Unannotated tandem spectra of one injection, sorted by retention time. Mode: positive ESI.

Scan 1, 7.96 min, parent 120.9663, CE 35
{55.913, 841} {70.029, 885} {76.067, 999} {99.061, 918}

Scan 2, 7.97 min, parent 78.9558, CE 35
{50.953, 550} {52.871, 690} {60.235, 586} {63.998, 999} {64.466, 684} {65.945, 631}

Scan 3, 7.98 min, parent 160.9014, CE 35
{52.070, 234} {72.081, 342} {119.013, 319} {137.070, 262} {160.902, 999}

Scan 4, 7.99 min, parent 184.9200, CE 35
{58.971, 124} {84.081, 155} {128.954, 179} {144.928, 999} {147.975, 132} {165.071, 156}

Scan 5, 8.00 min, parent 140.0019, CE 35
{50.046, 728} {55.065, 714} {61.010, 655} {69.034, 999}

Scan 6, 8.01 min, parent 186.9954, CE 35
{57.076, 44} {74.873, 48} {104.993, 999} {128.954, 182} {170.204, 45}

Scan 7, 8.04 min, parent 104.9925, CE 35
{51.723, 909} {54.809, 965} {59.475, 873} {59.641, 904} {60.935, 939} {67.482, 842} {79.223, 942} {80.885, 999} {86.150, 953} {94.049, 872}

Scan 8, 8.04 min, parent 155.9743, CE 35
{51.125, 327} {51.166, 319} {55.334, 350} {58.641, 325} {62.691, 365} {110.072, 999} {114.092, 540} {135.440, 326} {148.814, 363}

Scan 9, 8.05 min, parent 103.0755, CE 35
{52.236, 203} {59.545, 209} {62.509, 244} {63.915, 230} {69.070, 266} {70.261, 255} {70.512, 216} {80.374, 266} {83.396, 220} {85.592, 230} {86.097, 999} {94.217, 208}

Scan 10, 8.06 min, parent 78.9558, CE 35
{51.647, 827} {59.880, 860} {63.998, 977} {70.335, 999} {75.795, 919} {76.162, 798}

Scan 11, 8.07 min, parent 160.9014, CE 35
{72.081, 947} {82.921, 317} {94.083, 303} {160.902, 999}

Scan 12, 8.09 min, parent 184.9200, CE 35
{54.657, 178} {55.916, 188} {63.099, 177} {74.358, 213} {85.247, 183} {85.494, 170} {94.473, 192} {96.883, 194} {144.928, 999} {173.547, 350}

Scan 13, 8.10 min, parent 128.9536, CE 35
{62.982, 464} {71.088, 160} {125.109, 161} {128.954, 999}

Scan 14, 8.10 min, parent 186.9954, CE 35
{71.792, 85} {104.993, 999} {128.954, 158} {171.644, 81} {172.883, 91} {173.535, 220}

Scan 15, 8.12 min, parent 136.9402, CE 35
{50.074, 577} {53.977, 653} {81.070, 999} {93.126, 605}

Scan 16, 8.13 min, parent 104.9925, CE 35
{50.099, 741} {52.112, 659} {52.550, 999} {57.597, 839} {59.385, 658} {67.923, 838} {84.679, 664} {85.110, 811}

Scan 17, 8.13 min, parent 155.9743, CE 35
{83.061, 606} {92.017, 336} {110.072, 897} {114.092, 999}

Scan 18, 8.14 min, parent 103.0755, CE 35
{61.029, 206} {62.603, 145} {66.383, 163} {72.257, 154} {74.478, 149} {82.778, 170} {86.097, 999} {98.495, 160}

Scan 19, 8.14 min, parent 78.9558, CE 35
{50.744, 501} {53.296, 482} {55.693, 382} {56.583, 381} {61.090, 432} {63.998, 999} {69.377, 444} {74.958, 513} {76.607, 469}

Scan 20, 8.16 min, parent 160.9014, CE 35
{70.892, 153} {71.295, 154} {72.081, 999} {89.389, 141} {99.514, 177} {109.355, 140} {137.233, 145} {160.902, 528}

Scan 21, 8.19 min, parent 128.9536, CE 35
{54.947, 285} {62.982, 866} {89.049, 266} {128.954, 999}

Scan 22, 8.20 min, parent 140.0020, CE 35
{57.175, 640} {59.348, 486} {61.768, 489} {64.389, 497} {66.257, 487} {66.710, 517} {68.026, 551} {68.105, 578} {68.964, 501} {69.034, 999} {117.368, 498}

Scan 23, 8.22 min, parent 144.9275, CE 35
{72.081, 999} {121.966, 102} {128.107, 188} {140.105, 116} {144.928, 249}

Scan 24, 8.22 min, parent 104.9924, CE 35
{53.585, 804} {57.131, 999} {57.166, 804} {57.732, 944} {62.278, 866} {67.338, 871} {69.597, 813} {78.634, 843} {80.808, 887} {95.885, 886}

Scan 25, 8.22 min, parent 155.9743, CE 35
{53.729, 265} {62.364, 282} {74.816, 267} {110.072, 999} {114.092, 813} {144.296, 295} {150.027, 337}

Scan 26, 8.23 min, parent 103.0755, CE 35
{73.925, 202} {86.097, 999} {94.129, 243} {94.984, 200}

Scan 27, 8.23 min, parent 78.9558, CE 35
{51.725, 558} {52.892, 555} {56.407, 621} {58.619, 618} {63.998, 999} {71.512, 539} {72.050, 584} {74.369, 559} {76.975, 541}

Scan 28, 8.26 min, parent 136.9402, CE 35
{62.029, 999} {118.147, 909} {129.887, 831}

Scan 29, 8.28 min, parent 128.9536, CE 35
{50.715, 218} {57.491, 227} {61.789, 232} {62.982, 336} {74.293, 254} {77.325, 273} {79.935, 246} {88.489, 233} {96.382, 235} {128.954, 999}

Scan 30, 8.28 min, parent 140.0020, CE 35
{69.034, 999} {79.883, 523} {118.927, 450} {125.025, 439}

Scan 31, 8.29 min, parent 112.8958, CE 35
{66.070, 999} {95.013, 866}

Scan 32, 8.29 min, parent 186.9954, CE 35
{55.948, 147} {104.993, 999} {128.954, 232} {131.932, 185} {148.810, 167} {151.136, 200} {166.804, 190}

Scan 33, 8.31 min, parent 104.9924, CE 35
{50.636, 818} {51.807, 838} {54.254, 710} {64.480, 792} {65.121, 954} {66.860, 746} {71.885, 999} {92.152, 777} {95.627, 791} {101.602, 901} {102.082, 887}

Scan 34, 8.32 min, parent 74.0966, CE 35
{74.097, 999}

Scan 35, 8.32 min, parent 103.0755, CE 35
{59.401, 183} {60.175, 164} {71.492, 174} {82.768, 207} {84.721, 159} {86.097, 999} {87.520, 157}

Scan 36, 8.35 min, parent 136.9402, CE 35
{81.070, 999} {119.035, 629}

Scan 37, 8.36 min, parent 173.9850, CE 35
{56.071, 159} {70.958, 465} {99.917, 167} {100.076, 999} {111.985, 212} {132.959, 395} {172.192, 177}

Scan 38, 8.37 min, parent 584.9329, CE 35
{88.913, 664} {144.928, 999} {163.174, 776} {214.108, 776} {231.041, 686} {239.220, 739} {338.345, 810} {504.336, 757}

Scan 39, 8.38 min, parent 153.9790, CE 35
{50.079, 854} {52.971, 764} {68.223, 739} {69.699, 999} {69.789, 698} {75.937, 864} {101.571, 970} {102.798, 957} {127.505, 786} {151.543, 930}

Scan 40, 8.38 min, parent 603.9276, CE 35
{66.991, 731} {102.121, 784} {179.819, 734} {217.061, 821} {236.776, 773} {534.746, 999} {576.454, 834}

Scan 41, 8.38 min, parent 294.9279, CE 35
{50.826, 364} {65.405, 325} {65.863, 365} {67.059, 365} {68.585, 342} {87.270, 350} {94.204, 357} {99.770, 341} {113.885, 372} {116.723, 364} {128.954, 696} {158.753, 388} {173.535, 999} {177.776, 342} {194.419, 358} {198.648, 360}

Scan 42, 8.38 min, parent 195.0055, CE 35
{51.931, 200} {52.978, 195} {68.963, 382} {70.942, 271} {96.922, 251} {107.050, 302} {109.989, 531} {130.963, 999} {135.044, 285} {148.974, 316} {153.979, 509} {166.115, 197} {192.902, 220}

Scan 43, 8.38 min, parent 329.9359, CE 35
{81.872, 659} {87.117, 587} {120.136, 715} {149.963, 632} {149.977, 739} {149.985, 890} {149.992, 999} {150.000, 923} {150.007, 735} {173.203, 705} {207.188, 639} {215.908, 685} {244.975, 612} {301.834, 721}

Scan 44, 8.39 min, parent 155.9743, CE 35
{61.239, 300} {61.435, 314} {64.857, 296} {71.406, 274} {84.864, 278} {85.783, 359} {87.457, 284} {110.072, 999} {114.092, 607} {134.550, 276}

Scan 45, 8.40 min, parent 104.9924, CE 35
{55.066, 842} {57.230, 999} {63.942, 898} {65.144, 982} {66.488, 875} {75.813, 774} {78.368, 910}

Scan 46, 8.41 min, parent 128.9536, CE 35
{57.386, 427} {58.194, 403} {59.912, 358} {62.099, 437} {62.812, 386} {62.982, 588} {71.703, 466} {75.539, 423} {128.954, 999}

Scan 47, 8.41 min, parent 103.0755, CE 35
{51.752, 157} {55.367, 153} {60.045, 192} {63.800, 178} {86.097, 999} {95.977, 159}

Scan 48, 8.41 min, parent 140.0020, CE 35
{52.419, 393} {57.746, 445} {67.910, 475} {69.034, 999} {77.122, 456} {77.631, 400} {81.305, 434} {86.889, 451} {91.716, 514} {92.462, 384} {97.823, 392} {100.186, 414} {107.738, 410} {108.713, 496} {116.500, 384}

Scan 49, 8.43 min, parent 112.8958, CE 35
{52.323, 690} {55.943, 712} {64.513, 740} {66.502, 724} {68.235, 999} {94.152, 871} {96.552, 715}

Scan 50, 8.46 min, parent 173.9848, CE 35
{100.076, 999} {141.979, 137} {144.974, 147}

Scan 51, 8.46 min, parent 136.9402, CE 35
{81.070, 999} {119.036, 856}

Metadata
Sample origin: Vibrio cholerae
Mass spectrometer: Thermo Fusion Orbitrap
Method: hilic pos
Strain: N16961 background
Material: bacterial cells
Sample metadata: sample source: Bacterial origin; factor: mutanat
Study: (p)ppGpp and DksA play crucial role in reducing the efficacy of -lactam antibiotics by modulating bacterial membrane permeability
